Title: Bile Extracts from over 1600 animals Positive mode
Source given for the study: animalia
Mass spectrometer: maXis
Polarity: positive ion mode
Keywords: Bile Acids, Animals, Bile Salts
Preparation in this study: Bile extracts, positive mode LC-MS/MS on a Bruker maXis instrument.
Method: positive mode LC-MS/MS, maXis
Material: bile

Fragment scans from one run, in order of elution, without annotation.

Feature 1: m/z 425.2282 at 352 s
1) [115.0572:1]
2) [121.1082:1]
3) [131.0896:2]
4) [135.1242:2]
5) [145.1069:1]
6) [159.1187:1]
7) [175.1569:2]
8) [184.0784:1]
9) [187.1079:1]
10) [196.1103:1]
11) [197.1301:1]
12) [199.1436:1]
13) [211.1426:1]
14) [253.2015:1]
15) [369.2682:1]
16) [370.2927:1]
17) [423.2358:1]
18) [425.2292:100]

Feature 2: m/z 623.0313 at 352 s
1) [269.9409:8]
2) [287.9501:6]
3) [289.9421:8]
4) [292.9198:6]
5) [331.9533:12]
6) [351.9605:11]
7) [353.9579:7]
8) [393.9691:24]
9) [413.9755:11]
10) [415.9698:12]
11) [455.9832:21]
12) [457.9824:7]
13) [475.9957:30]
14) [477.9851:38]
15) [540.0068:90]
16) [541.0085:10]
17) [558.0184:38]
18) [623.0317:100]

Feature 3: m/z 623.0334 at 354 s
1) [287.9491:5]
2) [289.9432:7]
3) [290.9240:6]
4) [311.9514:5]
5) [331.9532:17]
6) [351.9592:7]
7) [353.9566:5]
8) [393.9718:26]
9) [413.9736:15]
10) [415.9728:13]
11) [455.9870:20]
12) [457.9850:8]
13) [475.9963:25]
14) [477.9887:41]
15) [540.0057:100]
16) [541.0031:12]
17) [558.0162:36]
18) [623.0298:84]

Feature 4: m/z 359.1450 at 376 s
1) [105.0394:1]
2) [105.0744:1]
3) [107.0951:1]
4) [148.9921:1]
5) [149.0268:10]
6) [150.0298:2]
7) [155.0775:1]
8) [161.1322:1]
9) [169.1119:1]
10) [174.0514:1]
11) [234.1212:1]
12) [245.0663:1]
13) [257.1980:1]
14) [276.2402:1]
15) [303.0851:18]
16) [304.0830:3]
17) [305.0830:1]
18) [359.1449:100]

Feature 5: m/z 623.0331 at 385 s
1) [125.9979:7]
2) [184.0711:6]
3) [269.9395:6]
4) [289.9413:7]
5) [331.9539:10]
6) [345.1670:24]
7) [351.9570:11]
8) [359.1487:24]
9) [393.9705:22]
10) [413.9770:18]
11) [415.9689:14]
12) [455.9880:22]
13) [475.9893:19]
14) [477.9888:33]
15) [540.0057:100]
16) [541.0101:10]
17) [558.0121:35]
18) [623.0349:91]

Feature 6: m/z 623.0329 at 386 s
1) [289.9449:7]
2) [331.9535:18]
3) [345.1625:22]
4) [346.1716:6]
5) [351.9612:11]
6) [359.1451:16]
7) [393.9705:28]
8) [413.9789:18]
9) [415.9757:14]
10) [455.9876:24]
11) [457.9892:9]
12) [475.9957:24]
13) [477.9890:40]
14) [540.0053:100]
15) [540.9991:11]
16) [558.0181:32]
17) [559.0172:7]
18) [623.0313:95]

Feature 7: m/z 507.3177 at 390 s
1) [104.1156:11]
2) [145.1054:7]
3) [149.0319:10]
4) [173.0988:14]
5) [257.1597:15]
6) [258.1489:18]
7) [259.1698:10]
8) [271.1298:23]
9) [272.1261:10]
10) [273.1485:11]
11) [274.1391:9]
12) [275.1636:12]
13) [287.1292:10]
14) [289.1367:14]
15) [291.1172:9]
16) [505.2220:8]
17) [505.2925:36]
18) [507.3109:100]

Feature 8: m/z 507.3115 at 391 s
1) [119.0951:30]
2) [159.1229:20]
3) [162.1051:19]
4) [173.0946:43]
5) [173.1289:21]
6) [243.1383:17]
7) [257.1551:47]
8) [258.1589:100]
9) [259.1458:24]
10) [271.1343:51]
11) [272.1375:47]
12) [274.1565:51]
13) [275.1511:28]
14) [277.1395:17]
15) [289.1375:53]
16) [504.2802:23]
17) [505.2268:37]
18) [505.2804:77]

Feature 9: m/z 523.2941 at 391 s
1) [104.1137:18]
2) [184.0759:100]
3) [191.1119:9]
4) [243.1370:9]
5) [244.1230:8]
6) [258.1610:8]
7) [261.1456:10]
8) [273.1435:16]
9) [275.1648:13]
10) [277.1366:11]
11) [287.1445:8]
12) [289.1439:21]
13) [301.1284:13]
14) [303.0831:18]
15) [305.1351:13]
16) [307.1538:10]
17) [341.3130:9]
18) [521.2899:26]

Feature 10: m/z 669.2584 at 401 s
1) [117.0769:5]
2) [172.1184:5]
3) [184.0764:8]
4) [187.0997:5]
5) [227.1859:6]
6) [235.1676:5]
7) [301.1410:100]
8) [302.1446:24]
9) [303.1396:7]
10) [304.1644:5]
11) [355.2267:5]
12) [359.1509:6]
13) [385.2320:5]
14) [391.1102:68]
15) [391.2444:7]
16) [392.1096:17]
17) [394.2608:6]
18) [667.4573:7]

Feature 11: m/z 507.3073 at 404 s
1) [131.0888:10]
2) [139.1122:8]
3) [203.1447:10]
4) [231.1409:11]
5) [241.1461:8]
6) [255.1403:7]
7) [257.1502:15]
8) [259.1486:11]
9) [261.1341:13]
10) [271.0852:8]
11) [271.1331:10]
12) [273.1422:15]
13) [275.1419:8]
14) [275.1674:10]
15) [287.1303:9]
16) [289.1435:27]
17) [505.2939:55]
18) [507.3051:100]

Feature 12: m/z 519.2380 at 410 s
1) [149.0313:12]
2) [161.1390:12]
3) [173.1415:9]
4) [177.0341:9]
5) [184.0715:13]
6) [189.1276:9]
7) [201.1619:8]
8) [217.1620:8]
9) [225.1469:10]
10) [243.1796:9]
11) [245.0882:9]
12) [271.1272:20]
13) [280.1353:8]
14) [302.9833:9]
15) [303.0854:100]
16) [304.0955:10]
17) [517.2626:9]
18) [519.2354:41]

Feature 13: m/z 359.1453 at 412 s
1) [95.0767:5]
2) [95.0967:5]
3) [106.0915:4]
4) [119.0430:4]
5) [126.1409:4]
6) [149.0269:6]
7) [175.1132:5]
8) [224.0419:100]
9) [225.0468:12]
10) [237.0342:5]
11) [257.0220:100]
12) [258.0172:10]
13) [259.0139:7]
14) [301.1463:5]
15) [303.0882:6]
16) [304.0800:4]
17) [357.2350:11]
18) [359.1421:30]

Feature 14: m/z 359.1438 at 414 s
1) [103.0216:7]
2) [105.0618:9]
3) [149.0282:10]
4) [184.0750:12]
5) [194.0195:21]
6) [199.1481:7]
7) [224.0381:100]
8) [224.9010:8]
9) [225.0447:25]
10) [226.0259:13]
11) [237.0528:20]
12) [250.0333:8]
13) [257.0220:91]
14) [258.0242:14]
15) [259.0147:9]
16) [297.2276:8]
17) [303.0841:18]
18) [359.1417:55]

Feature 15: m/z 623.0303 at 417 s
1) [269.9390:7]
2) [287.9486:8]
3) [289.9427:7]
4) [291.9454:6]
5) [331.9540:13]
6) [351.9597:8]
7) [393.9722:24]
8) [413.9768:12]
9) [415.9739:13]
10) [455.9843:24]
11) [457.9888:7]
12) [475.9942:26]
13) [477.9886:41]
14) [478.9774:6]
15) [540.0069:100]
16) [541.0126:12]
17) [558.0192:31]
18) [623.0321:86]

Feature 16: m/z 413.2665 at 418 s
1) [95.0551:5]
2) [145.0962:8]
3) [161.1408:4]
4) [163.0871:4]
5) [177.1316:6]
6) [184.0790:9]
7) [185.0977:6]
8) [187.1151:8]
9) [195.0640:4]
10) [196.1152:7]
11) [197.0810:7]
12) [203.1452:4]
13) [255.1806:5]
14) [333.2703:5]
15) [359.2284:4]
16) [397.2635:5]
17) [411.2591:12]
18) [413.2627:100]

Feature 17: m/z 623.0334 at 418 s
1) [125.9935:7]
2) [289.9473:8]
3) [331.9556:16]
4) [351.9589:13]
5) [352.9467:6]
6) [393.9679:28]
7) [413.9794:19]
8) [415.9754:14]
9) [416.9622:6]
10) [455.9865:29]
11) [457.9852:7]
12) [475.9903:30]
13) [477.9893:41]
14) [539.8914:6]
15) [540.0079:100]
16) [541.0081:13]
17) [558.0154:32]
18) [623.0331:91]

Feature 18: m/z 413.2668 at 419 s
1) [105.0735:5]
2) [105.9530:4]
3) [119.0892:6]
4) [131.0926:6]
5) [142.0866:4]
6) [145.1031:4]
7) [147.1265:4]
8) [149.1306:3]
9) [157.1097:3]
10) [170.0759:3]
11) [177.0852:3]
12) [177.1662:4]
13) [195.1029:5]
14) [199.1011:3]
15) [213.1593:4]
16) [312.1606:4]
17) [411.2585:7]
18) [413.2684:100]

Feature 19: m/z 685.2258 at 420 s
1) [149.0267:10]
2) [159.0788:3]
3) [173.1398:3]
4) [184.0755:4]
5) [187.1174:3]
6) [193.0516:100]
7) [194.0537:13]
8) [205.1199:2]
9) [225.1497:3]
10) [249.1129:62]
11) [250.1135:10]
12) [253.2012:2]
13) [359.1457:6]
14) [407.2271:2]
15) [481.1165:2]
16) [481.1560:3]
17) [683.4037:3]
18) [685.2278:39]

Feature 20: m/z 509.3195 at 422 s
1) [197.1331:11]
2) [229.1167:9]
3) [259.1399:9]
4) [259.1696:18]
5) [271.1324:11]
6) [273.1458:19]
7) [274.1438:10]
8) [275.1289:11]
9) [275.1621:24]
10) [290.1430:10]
11) [303.0397:8]
12) [303.0730:10]
13) [351.1665:8]
14) [479.2672:11]
15) [506.2899:8]
16) [507.2038:10]
17) [507.3029:70]
18) [509.3167:100]

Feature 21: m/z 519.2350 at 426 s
1) [105.0676:3]
2) [145.1063:4]
3) [147.0857:4]
4) [149.0240:16]
5) [161.0986:4]
6) [183.0861:4]
7) [184.0795:4]
8) [203.1356:3]
9) [241.1532:3]
10) [258.1569:4]
11) [271.1361:3]
12) [303.0845:100]
13) [304.0863:19]
14) [305.0930:4]
15) [489.2783:4]
16) [517.2687:6]
17) [517.3008:5]
18) [519.2381:32]

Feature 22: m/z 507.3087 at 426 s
1) [184.0726:20]
2) [187.1151:25]
3) [189.1592:12]
4) [215.1017:11]
5) [255.1463:18]
6) [257.1382:25]
7) [257.1588:21]
8) [258.1567:14]
9) [259.1521:19]
10) [271.1276:17]
11) [273.1432:20]
12) [275.1531:22]
13) [277.1428:14]
14) [289.1398:34]
15) [291.1514:14]
16) [303.0853:21]
17) [505.2900:91]
18) [507.3103:100]

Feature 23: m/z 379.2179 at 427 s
1) [144.0919:2]
2) [180.0795:2]
3) [182.0964:3]
4) [194.0935:3]
5) [195.1024:6]
6) [210.1300:100]
7) [211.0697:2]
8) [211.1298:14]
9) [285.1408:2]
10) [287.1033:5]
11) [287.1526:44]
12) [288.1587:7]
13) [289.1425:2]
14) [301.1615:2]
15) [303.1239:9]
16) [304.1267:4]
17) [349.2052:2]
18) [379.2173:64]

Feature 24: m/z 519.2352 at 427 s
1) [121.1106:5]
2) [130.0798:5]
3) [149.0285:24]
4) [161.0811:5]
5) [184.0723:6]
6) [195.0948:5]
7) [217.1551:6]
8) [219.1413:7]
9) [240.0900:5]
10) [247.0233:6]
11) [257.1563:7]
12) [289.1395:6]
13) [303.0832:100]
14) [304.0773:9]
15) [319.0775:6]
16) [381.2278:5]
17) [517.2427:5]
18) [517.2986:14]

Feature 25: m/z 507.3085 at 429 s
1) [227.1463:9]
2) [245.1178:8]
3) [247.1627:8]
4) [255.1246:7]
5) [257.1504:11]
6) [258.1534:18]
7) [259.1729:10]
8) [265.1586:8]
9) [272.1378:10]
10) [273.1548:15]
11) [275.1638:16]
12) [291.1584:15]
13) [303.0823:7]
14) [307.1172:7]
15) [307.1570:8]
16) [466.3368:11]
17) [505.2894:43]
18) [507.3092:100]

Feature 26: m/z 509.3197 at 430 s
1) [159.1167:9]
2) [171.1182:9]
3) [173.0945:9]
4) [187.1542:8]
5) [231.1444:12]
6) [257.1570:10]
7) [259.1464:8]
8) [259.1757:9]
9) [261.1495:9]
10) [273.1384:13]
11) [275.1529:18]
12) [287.1307:10]
13) [291.1542:13]
14) [292.1675:11]
15) [479.2539:10]
16) [489.2767:11]
17) [507.3043:72]
18) [509.3208:100]

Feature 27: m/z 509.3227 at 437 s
1) [145.0995:8]
2) [173.0565:6]
3) [173.0968:25]
4) [231.1358:12]
5) [243.1413:7]
6) [244.1516:7]
7) [257.1490:8]
8) [258.1592:100]
9) [259.1299:13]
10) [259.1666:28]
11) [273.1398:19]
12) [274.1521:9]
13) [275.1638:13]
14) [289.1367:6]
15) [291.1407:9]
16) [507.2813:28]
17) [507.3114:35]
18) [509.3246:83]

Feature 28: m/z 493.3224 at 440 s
1) [173.0960:9]
2) [174.1016:8]
3) [189.1363:13]
4) [197.1319:8]
5) [257.1452:15]
6) [258.1477:18]
7) [258.1686:20]
8) [259.1438:11]
9) [259.1741:8]
10) [271.1181:11]
11) [274.1516:9]
12) [275.1023:8]
13) [275.1272:13]
14) [275.1667:11]
15) [453.2460:9]
16) [465.3042:11]
17) [491.3103:50]
18) [493.3216:100]

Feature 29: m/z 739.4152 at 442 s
1) [135.1172:3]
2) [174.1328:2]
3) [184.0755:50]
4) [185.0798:12]
5) [187.1116:3]
6) [189.1328:3]
7) [217.1599:4]
8) [263.1050:3]
9) [357.2068:3]
10) [367.1903:4]
11) [375.2481:3]
12) [433.1664:2]
13) [461.3026:4]
14) [507.2397:3]
15) [721.4080:2]
16) [736.4147:3]
17) [737.4048:100]
18) [739.4152:67]

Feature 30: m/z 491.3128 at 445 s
1) [199.1387:6]
2) [201.1692:6]
3) [207.1428:7]
4) [217.1303:7]
5) [217.1664:14]
6) [241.1210:6]
7) [257.1356:10]
8) [258.1564:7]
9) [260.1126:5]
10) [261.1122:6]
11) [271.1303:13]
12) [272.1321:6]
13) [273.1479:12]
14) [275.1683:13]
15) [281.2238:6]
16) [451.3128:6]
17) [489.3065:19]
18) [491.3126:100]

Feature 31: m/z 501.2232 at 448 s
1) [131.0921:2]
2) [133.1055:2]
3) [133.9746:3]
4) [149.0268:36]
5) [157.1040:5]
6) [171.1159:2]
7) [191.1801:2]
8) [199.1441:3]
9) [239.1254:2]
10) [245.0806:5]
11) [271.1340:3]
12) [287.1325:3]
13) [299.1338:2]
14) [303.0835:100]
15) [304.0830:11]
16) [498.3358:3]
17) [499.3121:2]
18) [499.3560:3]

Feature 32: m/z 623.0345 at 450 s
1) [287.9449:7]
2) [289.9430:8]
3) [290.9270:7]
4) [331.9537:12]
5) [351.9637:11]
6) [373.9647:9]
7) [393.9679:24]
8) [413.9787:12]
9) [415.9726:18]
10) [455.9870:21]
11) [457.9825:8]
12) [475.9881:21]
13) [477.9883:42]
14) [478.9823:7]
15) [540.0060:100]
16) [541.0077:13]
17) [558.0186:32]
18) [623.0328:89]

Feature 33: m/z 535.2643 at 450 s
1) [105.0707:2]
2) [145.1040:4]
3) [149.0264:5]
4) [173.1323:4]
5) [177.1302:4]
6) [189.1348:2]
7) [200.1548:2]
8) [233.1548:3]
9) [245.0826:5]
10) [247.0269:2]
11) [271.2028:2]
12) [283.2726:3]
13) [303.0846:100]
14) [304.0847:14]
15) [305.0942:2]
16) [533.2883:4]
17) [533.3329:3]
18) [535.2626:10]

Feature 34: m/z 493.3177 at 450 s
1) [105.0738:16]
2) [159.1254:16]
3) [190.0967:17]
4) [215.1386:12]
5) [246.1575:15]
6) [258.1283:16]
7) [258.1594:18]
8) [259.1713:22]
9) [271.1292:16]
10) [273.1501:15]
11) [275.1605:18]
12) [289.1426:14]
13) [307.1386:14]
14) [462.2974:16]
15) [465.2965:16]
16) [490.3412:13]
17) [491.3100:100]
18) [491.3632:26]

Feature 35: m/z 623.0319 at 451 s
1) [329.9537:6]
2) [331.9568:14]
3) [333.9567:6]
4) [351.9652:9]
5) [353.9569:6]
6) [373.9573:6]
7) [393.9691:28]
8) [413.9755:16]
9) [415.9700:15]
10) [455.9913:19]
11) [457.9817:6]
12) [475.9927:27]
13) [477.9896:36]
14) [478.9806:5]
15) [540.0045:100]
16) [541.0100:15]
17) [558.0187:40]
18) [623.0311:88]

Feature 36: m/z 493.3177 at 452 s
1) [147.1103:13]
2) [157.1024:12]
3) [197.1151:13]
4) [217.1607:48]
5) [255.1444:12]
6) [258.1593:30]
7) [259.1640:21]
8) [271.1307:25]
9) [273.1597:18]
10) [275.1166:24]
11) [275.1627:37]
12) [276.1629:16]
13) [277.1344:16]
14) [293.1744:12]
15) [465.2965:19]
16) [475.3004:16]
17) [490.2849:13]
18) [491.3058:100]

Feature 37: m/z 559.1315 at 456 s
1) [171.1236:3]
2) [172.0986:3]
3) [185.1362:5]
4) [187.0821:3]
5) [187.1053:4]
6) [225.0595:4]
7) [233.0958:4]
8) [243.1400:4]
9) [259.1293:4]
10) [300.0609:3]
11) [321.1778:5]
12) [321.2266:4]
13) [339.1790:3]
14) [357.0653:4]
15) [557.2766:4]
16) [557.3782:6]
17) [557.5360:4]
18) [559.1332:100]

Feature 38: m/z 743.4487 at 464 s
1) [121.1067:7]
2) [184.0749:100]
3) [185.0844:4]
4) [255.1303:6]
5) [273.1391:5]
6) [303.0584:4]
7) [375.2411:4]
8) [463.2746:5]
9) [467.2639:6]
10) [490.2611:4]
11) [507.3136:4]
12) [603.5506:4]
13) [605.5480:9]
14) [606.5272:4]
15) [708.5225:4]
16) [740.3870:5]
17) [740.4418:4]
18) [741.4484:19]

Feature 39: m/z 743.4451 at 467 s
1) [125.0014:4]
2) [184.0752:100]
3) [185.0757:13]
4) [187.1123:4]
5) [275.1176:5]
6) [299.2010:4]
7) [461.3059:4]
8) [464.2819:4]
9) [468.3237:4]
10) [507.2856:5]
11) [520.2555:5]
12) [603.5355:4]
13) [605.5604:4]
14) [606.5623:4]
15) [707.4971:6]
16) [740.3840:6]
17) [740.4413:10]
18) [741.4039:17]

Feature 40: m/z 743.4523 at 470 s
1) [95.0855:4]
2) [96.0942:3]
3) [113.1336:4]
4) [184.0743:100]
5) [185.0794:6]
6) [217.1672:5]
7) [218.0502:3]
8) [275.1620:3]
9) [301.1451:3]
10) [474.2962:3]
11) [486.2519:3]
12) [493.2746:3]
13) [605.5568:5]
14) [740.3997:3]
15) [740.4705:4]
16) [741.3447:5]
17) [741.4442:20]
18) [743.4480:15]

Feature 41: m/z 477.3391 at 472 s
1) [107.0544:7]
2) [149.0967:6]
3) [189.0909:5]
4) [241.1158:6]
5) [247.1259:5]
6) [247.1681:5]
7) [256.0498:5]
8) [257.1534:73]
9) [258.1510:16]
10) [259.1012:6]
11) [259.1733:9]
12) [261.1411:7]
13) [272.1364:6]
14) [274.1587:5]
15) [431.2371:5]
16) [475.2378:7]
17) [475.3192:34]
18) [477.3324:100]

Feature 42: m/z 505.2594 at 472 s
1) [147.0884:4]
2) [149.0067:3]
3) [149.0284:18]
4) [167.0380:4]
5) [217.1206:4]
6) [220.1834:3]
7) [245.0825:5]
8) [261.1529:5]
9) [271.1227:4]
10) [273.1343:5]
11) [289.1472:4]
12) [302.9944:8]
13) [303.0827:100]
14) [304.0901:13]
15) [305.1375:4]
16) [461.3102:4]
17) [503.3127:11]
18) [503.3656:11]

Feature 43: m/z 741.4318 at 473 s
1) [146.9888:8]
2) [166.0652:7]
3) [184.0482:15]
4) [184.0769:100]
5) [185.0744:12]
6) [216.1409:6]
7) [250.1522:6]
8) [273.1458:8]
9) [323.1536:8]
10) [359.1514:10]
11) [407.2216:7]
12) [433.2235:8]
13) [505.2459:10]
14) [738.3796:12]
15) [739.2819:9]
16) [739.3353:13]
17) [739.4091:35]
18) [741.4238:51]

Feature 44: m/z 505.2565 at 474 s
1) [149.0270:12]
2) [245.0839:3]
3) [247.0123:2]
4) [303.0833:100]
5) [304.0881:15]
6) [305.0863:4]
7) [503.2991:3]
8) [505.2555:32]

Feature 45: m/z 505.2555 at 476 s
1) [149.0272:16]
2) [245.0750:3]
3) [303.0839:100]
4) [304.0865:15]
5) [305.0856:2]
6) [505.2585:8]

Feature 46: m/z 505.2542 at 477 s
1) [149.0258:18]
2) [245.0768:4]
3) [303.0830:100]
4) [304.0860:13]
5) [505.2539:6]

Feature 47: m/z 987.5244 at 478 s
1) [303.0826:76]
2) [304.0882:11]
3) [505.1146:2]
4) [505.2545:100]
5) [506.2553:33]
6) [507.2657:6]

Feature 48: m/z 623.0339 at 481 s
1) [287.9429:7]
2) [289.9405:8]
3) [291.9385:9]
4) [309.9540:8]
5) [331.9519:12]
6) [333.9506:8]
7) [351.9640:10]
8) [393.9718:31]
9) [413.9823:9]
10) [415.9738:13]
11) [455.9813:18]
12) [457.9852:9]
13) [475.9950:27]
14) [477.9859:43]
15) [540.0051:92]
16) [541.0035:12]
17) [558.0155:31]
18) [623.0311:100]

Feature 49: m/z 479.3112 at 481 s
1) [119.0871:5]
2) [121.1062:5]
3) [149.0235:4]
4) [163.0975:4]
5) [183.0957:3]
6) [184.0726:4]
7) [199.1486:4]
8) [211.1012:3]
9) [231.1213:3]
10) [258.1561:6]
11) [277.1340:13]
12) [451.2328:3]
13) [459.2439:3]
14) [476.3449:4]
15) [477.3289:34]
16) [479.3119:100]

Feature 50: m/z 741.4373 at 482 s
1) [106.0811:9]
2) [159.1154:7]
3) [184.0755:100]
4) [186.0755:7]
5) [187.0812:7]
6) [218.1781:6]
7) [259.1493:10]
8) [305.1249:7]
9) [359.0123:8]
10) [404.2075:8]
11) [413.2563:7]
12) [507.3248:8]
13) [536.5085:8]
14) [679.3799:7]
15) [738.4220:7]
16) [739.4066:32]
17) [739.4982:10]
18) [741.4359:60]

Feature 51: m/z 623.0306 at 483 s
1) [287.9496:8]
2) [289.9408:10]
3) [331.9549:13]
4) [351.9575:10]
5) [352.9475:7]
6) [393.9688:24]
7) [413.9797:21]
8) [415.9659:15]
9) [455.9884:21]
10) [457.9825:10]
11) [475.9925:28]
12) [477.9879:42]
13) [478.9878:8]
14) [540.0054:100]
15) [541.0051:14]
16) [558.0143:32]
17) [559.0165:6]
18) [623.0275:85]

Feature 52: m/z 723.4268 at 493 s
1) [146.9799:1]
2) [184.0746:10]
3) [217.1604:1]
4) [490.3046:2]
5) [540.4461:1]
6) [541.4729:2]
7) [664.4487:2]
8) [720.4781:2]
9) [721.1753:1]
10) [721.2120:1]
11) [721.4056:65]
12) [723.4237:100]

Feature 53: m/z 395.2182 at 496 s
1) [142.9428:100]
2) [144.9378:6]
3) [157.0995:5]
4) [160.9463:9]
5) [177.1572:3]
6) [184.0746:15]
7) [190.9713:4]
8) [247.2287:4]
9) [264.2751:6]
10) [265.2640:3]
11) [281.1795:4]
12) [289.3032:4]
13) [395.2216:58]

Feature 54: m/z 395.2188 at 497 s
1) [109.1045:6]
2) [142.9422:100]
3) [144.9385:7]
4) [145.1060:4]
5) [149.1368:3]
6) [149.9942:4]
7) [151.0270:4]
8) [157.1011:3]
9) [160.9471:3]
10) [184.0787:15]
11) [185.0803:3]
12) [199.1474:4]
13) [205.0635:3]
14) [206.1684:3]
15) [264.2554:8]
16) [393.1906:3]
17) [393.2864:6]

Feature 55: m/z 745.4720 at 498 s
1) [96.0972:3]
2) [139.1592:3]
3) [142.9383:11]
4) [184.0772:100]
5) [184.8908:3]
6) [185.0716:8]
7) [200.9641:5]
8) [275.1555:4]
9) [317.1019:3]
10) [395.2145:67]
11) [396.2186:13]
12) [397.2285:5]
13) [436.2269:3]
14) [605.5482:8]
15) [606.5558:6]
16) [741.4723:3]
17) [742.4424:6]
18) [743.4556:19]

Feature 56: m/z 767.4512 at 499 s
1) [105.0789:4]
2) [142.9404:16]
3) [146.9809:8]
4) [184.0765:31]
5) [186.0786:4]
6) [226.9527:5]
7) [303.0870:5]
8) [395.1099:6]
9) [395.2198:100]
10) [396.1282:5]
11) [396.1828:10]
12) [396.2200:13]
13) [397.2204:22]
14) [413.2435:5]
15) [437.2544:5]
16) [489.3260:4]
17) [707.4221:4]
18) [727.4305:4]

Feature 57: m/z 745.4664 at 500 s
1) [142.9416:6]
2) [175.0325:4]
3) [184.0740:100]
4) [185.0798:14]
5) [247.0824:5]
6) [321.1518:4]
7) [395.1058:4]
8) [395.1546:5]
9) [395.2213:45]
10) [396.2237:6]
11) [431.2803:4]
12) [488.2935:4]
13) [511.3268:4]
14) [603.5208:6]
15) [605.5162:5]
16) [742.4665:5]
17) [743.4349:12]
18) [745.4653:14]

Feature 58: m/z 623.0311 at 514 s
1) [269.9401:7]
2) [329.9522:8]
3) [331.9526:14]
4) [351.9579:12]
5) [353.9519:6]
6) [393.9752:21]
7) [413.9759:18]
8) [415.9737:14]
9) [416.9513:5]
10) [455.9939:21]
11) [457.9892:8]
12) [475.9537:7]
13) [475.9973:18]
14) [477.9888:34]
15) [540.0070:100]
16) [541.0057:13]
17) [558.0179:32]
18) [623.0302:89]

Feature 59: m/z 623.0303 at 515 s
1) [125.9994:9]
2) [269.9349:10]
3) [291.9397:8]
4) [331.9593:18]
5) [351.9628:12]
6) [373.9673:7]
7) [393.9720:23]
8) [413.9776:26]
9) [415.9722:11]
10) [455.9893:30]
11) [457.9833:10]
12) [475.9954:28]
13) [477.9864:38]
14) [478.9785:7]
15) [540.0073:94]
16) [541.0056:15]
17) [558.0170:32]
18) [623.0355:100]

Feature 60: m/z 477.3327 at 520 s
1) [173.0987:5]
2) [184.8922:11]
3) [232.0854:5]
4) [275.1081:14]
5) [275.1617:100]
6) [276.1588:17]
7) [295.1106:6]
8) [475.2947:6]
9) [475.3347:6]
10) [475.3702:9]
11) [477.3340:55]

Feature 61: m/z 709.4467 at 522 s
1) [184.0495:3]
2) [184.0781:10]
3) [184.8887:7]
4) [200.9573:4]
5) [226.9323:3]
6) [244.9846:3]
7) [289.1548:2]
8) [298.3492:3]
9) [371.2570:3]
10) [430.2356:2]
11) [678.3448:3]
12) [706.4301:3]
13) [706.5168:4]
14) [707.0458:2]
15) [707.1280:4]
16) [707.1891:3]
17) [707.4299:45]
18) [709.4480:100]

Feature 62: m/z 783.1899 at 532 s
1) [146.9827:8]
2) [184.0265:3]
3) [184.0756:100]
4) [185.0783:4]
5) [200.9572:2]
6) [216.9181:2]
7) [599.5065:3]
8) [600.5062:2]
9) [723.4871:3]
10) [724.4966:2]
11) [781.0455:2]
12) [781.1855:44]
13) [783.1843:34]

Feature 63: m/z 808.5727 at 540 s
1) [146.9861:35]
2) [158.9675:11]
3) [164.9948:12]
4) [184.0767:100]
5) [200.9560:10]
6) [216.9283:12]
7) [270.9730:8]
8) [469.2473:7]
9) [603.5374:12]
10) [624.5200:8]
11) [625.4808:17]
12) [625.5164:31]
13) [626.5156:24]
14) [748.5490:8]
15) [749.5012:22]
16) [750.5196:10]
17) [750.5538:10]
18) [808.5637:15]

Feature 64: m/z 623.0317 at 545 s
1) [216.9277:16]
2) [269.9344:11]
3) [289.9482:10]
4) [351.9622:12]
5) [353.9551:13]
6) [393.9640:30]
7) [395.9698:10]
8) [413.9763:13]
9) [415.9622:15]
10) [455.9919:21]
11) [475.9975:17]
12) [477.9202:11]
13) [477.9922:52]
14) [539.9075:10]
15) [540.0045:100]
16) [541.0135:10]
17) [558.0162:32]
18) [623.0293:87]

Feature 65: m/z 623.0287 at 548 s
1) [216.9214:11]
2) [226.9547:11]
3) [287.9511:9]
4) [289.9396:9]
5) [331.9528:17]
6) [351.9669:14]
7) [393.9678:29]
8) [413.9582:9]
9) [413.9813:14]
10) [415.9659:13]
11) [455.9887:18]
12) [475.9973:24]
13) [477.9912:31]
14) [494.0045:10]
15) [540.0067:100]
16) [541.0181:12]
17) [558.0176:29]
18) [623.0320:91]

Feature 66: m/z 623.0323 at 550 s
1) [125.9971:7]
2) [158.9630:8]
3) [226.9502:13]
4) [289.9442:8]
5) [290.9255:8]
6) [331.9501:11]
7) [351.9596:12]
8) [393.9708:17]
9) [413.9830:12]
10) [415.9759:10]
11) [455.9826:15]
12) [475.9930:16]
13) [477.9368:8]
14) [477.9900:28]
15) [478.9961:9]
16) [540.0073:74]
17) [558.0067:22]
18) [623.0363:100]

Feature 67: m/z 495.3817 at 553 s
1) [105.0632:7]
2) [121.0667:17]
3) [133.0668:9]
4) [135.0851:8]
5) [158.9416:7]
6) [158.9703:15]
7) [161.0956:5]
8) [162.1002:6]
9) [184.8920:8]
10) [217.1096:5]
11) [217.1597:100]
12) [218.1666:15]
13) [226.8979:5]
14) [226.9465:20]
15) [354.8093:6]
16) [381.7714:8]
17) [381.8078:6]
18) [495.3772:5]

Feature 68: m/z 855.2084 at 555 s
1) [140.0693:2]
2) [158.9661:3]
3) [216.9099:3]
4) [225.0529:3]
5) [226.9526:14]
6) [243.9259:2]
7) [244.9846:2]
8) [252.8842:2]
9) [301.0598:2]
10) [354.0599:2]
11) [355.0550:3]
12) [357.0715:2]
13) [359.0330:2]
14) [360.0247:2]
15) [362.9371:2]
16) [431.0800:2]
17) [582.7822:2]
18) [855.2038:100]

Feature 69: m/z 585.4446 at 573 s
1) [120.9741:7]
2) [134.9902:5]
3) [158.9682:13]
4) [175.9569:5]
5) [176.0386:5]
6) [176.0630:6]
7) [190.9253:6]
8) [200.9582:9]
9) [216.9226:20]
10) [226.9456:6]
11) [243.9445:6]
12) [248.0162:7]
13) [529.3903:8]
14) [583.3841:6]
15) [585.4485:100]

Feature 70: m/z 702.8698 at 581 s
1) [135.0086:4]
2) [158.9716:15]
3) [160.9743:3]
4) [176.0365:3]
5) [176.0724:3]
6) [200.9554:5]
7) [216.9007:3]
8) [226.9055:6]
9) [226.9512:100]
10) [227.9562:10]
11) [291.9342:4]
12) [294.9435:8]
13) [332.8692:3]
14) [359.1457:3]
15) [362.9159:7]
16) [430.8794:3]
17) [430.9406:3]

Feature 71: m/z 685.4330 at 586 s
1) [685.1398:1]
2) [685.4326:100]

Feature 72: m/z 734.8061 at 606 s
1) [116.0562:4]
2) [133.0005:5]
3) [135.0066:8]
4) [158.9669:34]
5) [184.0649:5]
6) [184.0823:7]
7) [203.0011:5]
8) [226.9542:100]
9) [227.9353:5]
10) [228.9615:5]
11) [270.9741:13]
12) [294.9328:5]
13) [301.2135:5]
14) [362.9247:6]
15) [392.8799:9]
16) [430.9254:6]
17) [575.3905:4]
18) [691.4856:6]

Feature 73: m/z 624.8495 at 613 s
1) [158.9671:13]
2) [200.9533:8]
3) [216.9277:17]
4) [218.9191:8]
5) [226.9160:6]
6) [226.9523:15]
7) [352.8983:5]
8) [393.9639:8]
9) [413.9803:6]
10) [415.9719:5]
11) [475.9831:7]
12) [476.0149:6]
13) [477.9816:8]
14) [539.9985:18]
15) [541.0002:8]
16) [558.0001:6]
17) [622.0276:100]
18) [623.0350:20]

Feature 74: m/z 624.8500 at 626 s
1) [135.0072:6]
2) [158.9658:20]
3) [216.9274:16]
4) [218.9195:10]
5) [226.9551:22]
6) [270.9771:4]
7) [285.0115:4]
8) [457.9931:4]
9) [477.9837:5]
10) [540.0142:19]
11) [541.0104:6]
12) [557.9940:4]
13) [558.0222:5]
14) [559.0191:4]
15) [604.0512:4]
16) [621.8928:4]
17) [622.0322:100]
18) [623.0261:20]
